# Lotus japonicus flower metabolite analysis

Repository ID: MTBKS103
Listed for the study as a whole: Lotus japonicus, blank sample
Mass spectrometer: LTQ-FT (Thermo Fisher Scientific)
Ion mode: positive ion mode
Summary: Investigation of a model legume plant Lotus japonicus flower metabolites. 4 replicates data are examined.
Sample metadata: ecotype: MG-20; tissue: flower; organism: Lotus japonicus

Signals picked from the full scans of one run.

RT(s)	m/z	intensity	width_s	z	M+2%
2290	267.236	6.4e3	100	-	-
2290	320.553	3.9e3	16	-	-
2290	1138.364	3.5e3	8	-	-
2290	372.260	1.8e3	8	-	-
2291	859.305	1.4e4	3	-	-
2294	1077.190	7.1e3	7	-	-
2294	399.066	5.8e3	4	-	-
2294	1336.425	1.2e4	7	-	-
2294	776.208	7.7e3	7	-	-
2294	781.162	6.8e3	4	-	-
2295	479.139	3.7e3	3	-	-
2296	317.066	7.5e3	10	-	-
2296	797.128	3.4e3	2	-	-
2297	502.105	9.1e3	14	-	-
2297	1337.428	7.9e3	7	-	-
2298	524.178	8.4e3	12	-	-
2298	224.186	7.9e3	71	-	-
2298	496.146	6.6e3	9	-	-
2298	737.151	8.9e3	5	-	-
2298	1011.153	4.5e3	3	-	-
2299	1452.379	6.0e3	4	-	-
2301	498.094	1.3e4	8	-	-
2302	652.284	7.5e3	6	-	-
2302	300.063	1.2e4	11	-	-
2302	563.073	5.8e3	8	-	-
2306	371.207	1.1e4	10	-	-
2306	388.234	7.1e3	9	-	-
2306	372.260	3.2e3	17	-	-
2307	828.295	6.2e3	10	-	-
2309	506.131	3.8e3	5	-	-
2310	473.203	1.6e4	9	-	-
2310	473.181	3.3e3	8	-	-
2310	253.221	1.8e3	9	-	-
2311	508.219	4.1e3	6	-	-
2312	474.206	3.4e3	9	-	-
2313	495.185	6.5e3	9	-	-
2313	322.295	1.5e3	8	-	-
2315	594.220	5.5e3	8	-	-
2315	283.176	1.8e3	4	-	-
2317	388.255	2.4e3	14	-	-
2318	324.207	3.4e3	2	-	-
2318	690.285	3.3e3	9	-	-
2319	668.281	4.1e3	9	-	-
2319	373.640	4.0e3	6	-	-
2320	801.286	3.6e3	7	-	-
2321	294.260	5.4e3	7	-	-
2321	689.282	1.7e4	7	-	-
2322	626.250	5.2e3	9	-	-
2322	1230.432	1.0e4	6	-	-
2323	390.250	1.2e4	9	-	-
2324	328.235	1.6e4	4	-	-
2324	1231.433	6.0e3	7	-	-
2324	559.182	5.4e3	4	-	-
2325	1093.286	9.7e3	7	1	-
2325	374.226	4.2e3	8	-	-
2326	1071.304	1.3e4	7	1	-
2327	519.209	1.2e4	9	-	-
2327	333.061	6.9e3	9	-	-
2327	1411.338	5.7e3	6	-	-
2328	293.055	1.2e4	14	-	-
2328	716.128	9.4e3	6	-	-
2328	953.192	5.7e3	5	-	-
2329	510.162	6.3e3	8	-	-
2329	983.309	6.2e3	7	-	-
2330	488.090	8.6e3	9	-	-
2330	952.189	1.8e4	10	-	-
2330	1410.330	8.0e3	7	-	-
2330	1000.334	6.3e3	4	-	-
2330	716.629	5.3e3	4	-	-
2331	484.078	1.2e4	10	2	-
2332	551.103	1.1e4	6	-	-
2333	301.042	3.4e3	5	-	-
2335	294.259	2.9e3	4	-	-
2336	884.285	4.6e3	6	-	-
2338	324.207	2.3e3	5	-	-
2340	435.093	1.3e4	9	-	-
2340	240.181	5.5e3	23	-	-
2341	294.259	2.9e3	7	-	-
2344	436.056	3.1e3	4	-	-
2345	391.285	8.7e3	187	-	-
2346	811.174	1.3e4	9	-	-
2347	806.219	1.1e4	8	-	-
2347	638.174	7.4e3	13	-	-
2347	789.194	4.2e3	3	-	-
2348	311.077	1.2e4	12	-	-
2348	524.178	6.7e3	5	-	-
2349	812.178	5.0e3	6	-	-
2350	957.234	9.9e3	7	-	-
2350	866.276	9.7e3	7	-	-
2350	977.371	6.9e3	3	-	-
2350	981.224	3.8e3	4	-	-
2354	509.131	6.9e3	7	-	-
2354	927.226	4.9e3	3	-	-
2355	836.267	1.1e4	7	-	-
2356	494.167	1.1e4	11	-	-
2358	897.214	1.3e4	8	1	-
2359	287.055	9.5e3	9	-	-
2359	916.192	8.8e3	6	-	-
2359	466.136	8.5e3	11	-	-
2360	468.083	1.3e4	8	-	-
2360	692.135	8.6e3	4	-	-
2362	853.280	1.6e4	8	-	-
2363	1217.419	6.2e3	6	-	-
2363	854.284	5.8e3	8	-	-
2365	294.259	2.9e3	11	-	-
2366	533.062	1.0e4	2	-	-
2366	253.220	2.1e3	5	-	-
2367	467.286	7.7e3	9	-	-
2367	729.285	4.7e3	6	-	-
2367	485.316	3.2e3	4	-	-
2367	729.321	3.0e3	5	-	-
2368	746.347	6.3e3	9	-	-
2369	295.268	1.1e4	151	-	-
2369	372.259	4.4e3	8	-	-
2370	484.313	1.5e4	9	-	-
2370	848.302	4.2e3	4	-	-
2370	465.104	3.3e3	8	-	-
2371	667.299	3.4e3	6	-	-
2373	894.422	4.1e3	4	-	-
2374	344.229	9.8e3	4	-	-
2374	371.132	7.1e3	8	-	-
2374	331.139	5.1e3	9	-	-
2376	509.131	8.7e3	11	-	-
2376	800.264	1.3e4	7	1	-
2378	303.050	1.2e4	12	-	-
2379	1320.300	1.6e4	11	-	-
2380	888.658	1.1e4	10	-	-
2380	1303.275	1.3e4	10	1	-
2380	871.189	1.1e4	9	-	-
2380	1105.201	8.6e3	10	2	-
2380	697.313	6.5e3	5	-	-
2380	1322.747	5.5e3	5	-	-
2381	671.111	1.1e4	12	2	-
2382	888.158	1.2e4	11	-	-
2382	458.079	5.7e3	15	-	-
2383	1321.302	1.0e4	10	-	-
2383	889.159	8.8e3	7	-	-
2384	480.152	9.0e3	14	-	-
2384	889.218	4.2e3	3	-	-
2385	278.050	7.6e3	21	-	-
2386	953.135	3.6e3	3	-	-
2387	644.315	1.6e4	8	-	-
2387	436.291	1.1e4	8	-	-
2387	913.208	1.1e4	6	-	-
2388	436.086	7.8e3	3	-	-
2388	256.176	4.5e3	14	-	-
2388	756.274	4.8e3	7	-	-
2388	627.289	4.3e3	4	-	-
2391	534.247	6.1e3	5	-	-
2392	300.201	1.5e4	3	-	-
2392	240.181	1.1e4	6	-	-
2392	441.246	5.2e3	6	-	-
2394	440.250	5.4e3	8	-	-
2397	328.233	1.4e4	14	-	-
2397	465.104	4.7e3	3	-	-
2397	239.149	1.6e3	5	-	-
2399	697.310	4.9e3	8	-	-
2399	850.430	3.2e3	4	-	-
2399	324.207	1.8e3	7	-	-
2399	285.211	1.8e3	4	-	-
2402	533.063	7.6e3	2	-	-
2402	388.255	4.0e3	6	-	-
2405	944.250	6.5e3	8	-	-
2407	285.058	1.1e4	15	-	-
2407	494.167	1.0e4	7	-	-
2407	681.298	5.6e3	4	-	-
2407	468.083	1.6e4	10	-	-
2407	698.326	1.0e4	9	-	-
2407	897.214	9.2e3	8	-	-
2408	692.134	9.2e3	9	2	-
2408	916.187	8.4e3	7	2	-
2408	287.055	6.7e3	11	-	-
2410	914.201	1.2e4	5	-	-
2410	951.133	5.8e3	9	-	-
2411	472.094	1.3e4	14	-	-
2411	240.181	1.1e4	15	-	-
2411	998.321	6.8e3	7	-	-
2411	981.165	2.9e3	3	-	-
2415	294.259	3.1e3	4	-	-
2417	582.350	7.4e3	8	-	-
2417	484.239	4.3e3	7	-	-
2419	833.405	4.4e3	8	-	-
2419	372.260	2.9e3	8	-	-
2421	850.431	8.4e3	8	1	-
2422	997.317	1.3e4	21	-	-
2423	501.101	8.4e3	6	-	-
2423	294.259	2.9e3	8	-	-
2423	436.343	1.3e3	4	-	-
2424	844.385	6.0e3	6	-	-
2424	388.255	2.0e3	9	-	-
2426	481.126	8.4e3	3	-	-
2427	949.209	4.8e3	4	-	-
2428	1117.371	4.9e3	9	-	-
2429	1100.344	1.2e4	10	1	-
2429	468.083	6.8e3	4	-	-
2430	451.103	3.1e3	3	-	-
2430	488.596	8.5e3	15	-	-
2431	452.117	5.5e3	8	-	-
2431	494.167	4.6e3	5	-	-
2432	303.051	1.7e4	12	-	-
